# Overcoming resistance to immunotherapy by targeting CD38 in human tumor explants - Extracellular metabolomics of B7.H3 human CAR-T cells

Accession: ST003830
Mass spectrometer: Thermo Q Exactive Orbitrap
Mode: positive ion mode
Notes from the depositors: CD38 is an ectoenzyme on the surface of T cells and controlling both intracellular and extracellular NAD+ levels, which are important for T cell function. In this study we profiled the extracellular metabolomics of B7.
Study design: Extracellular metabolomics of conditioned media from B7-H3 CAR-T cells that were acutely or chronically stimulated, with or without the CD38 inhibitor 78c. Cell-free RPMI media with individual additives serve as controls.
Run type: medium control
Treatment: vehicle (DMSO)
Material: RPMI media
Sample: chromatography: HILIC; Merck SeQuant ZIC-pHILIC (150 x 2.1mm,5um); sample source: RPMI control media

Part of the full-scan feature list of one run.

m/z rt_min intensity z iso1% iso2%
134.118 4.33 7.1e5 - - -
250.092 4.34 1.8e6 - - -
107.061 4.34 1.2e6 - - -
440.149 4.34 1.2e6 - - -
408.168 4.34 7.1e5 - - -
271.093 4.34 5.4e5 - - -
136.062 4.36 2.4e6 - - -
155.082 4.36 1.8e6 - - -
134.027 4.36 1.5e6 - - -
90.055 4.36 3.6e5 - - -
186.076 4.38 3.0e6 - - -
324.092 4.38 1.2e6 - - -
297.108 4.38 8.5e5 1 21 -
187.108 4.38 7.0e5 - - -
144.079 4.38 6.8e5 - - -
143.076 4.38 6.7e5 - - -
298.103 4.38 6.6e5 - - -
393.069 4.38 4.8e5 - - -
198.078 4.38 3.7e5 - - -
407.184 4.38 3.6e5 - - -
202.108 4.40 2.0e6 1 10 -
111.092 4.40 1.3e6 - - -
91.054 4.40 9.2e5 - - -
159.092 4.40 5.0e5 - - -
126.055 4.42 3.1e6 - - -
112.087 4.42 2.7e6 - - -
73.076 4.42 2.6e6 - - -
727.208 4.42 2.5e6 1 33 14
597.206 4.42 2.1e6 1 24 -
98.071 4.42 2.0e6 - - -
146.118 4.42 1.4e6 - - -
307.111 4.42 1.4e6 1 14 21
230.114 4.42 1.3e6 - - -
101.071 4.42 1.2e6 - - -
140.082 4.42 1.2e6 - - -
110.071 4.42 1.2e6 - - -
312.105 4.42 1.1e6 - - -
261.108 4.42 1.1e6 - - -
184.097 4.42 1.1e6 - - -
184.108 4.42 9.8e5 - - -
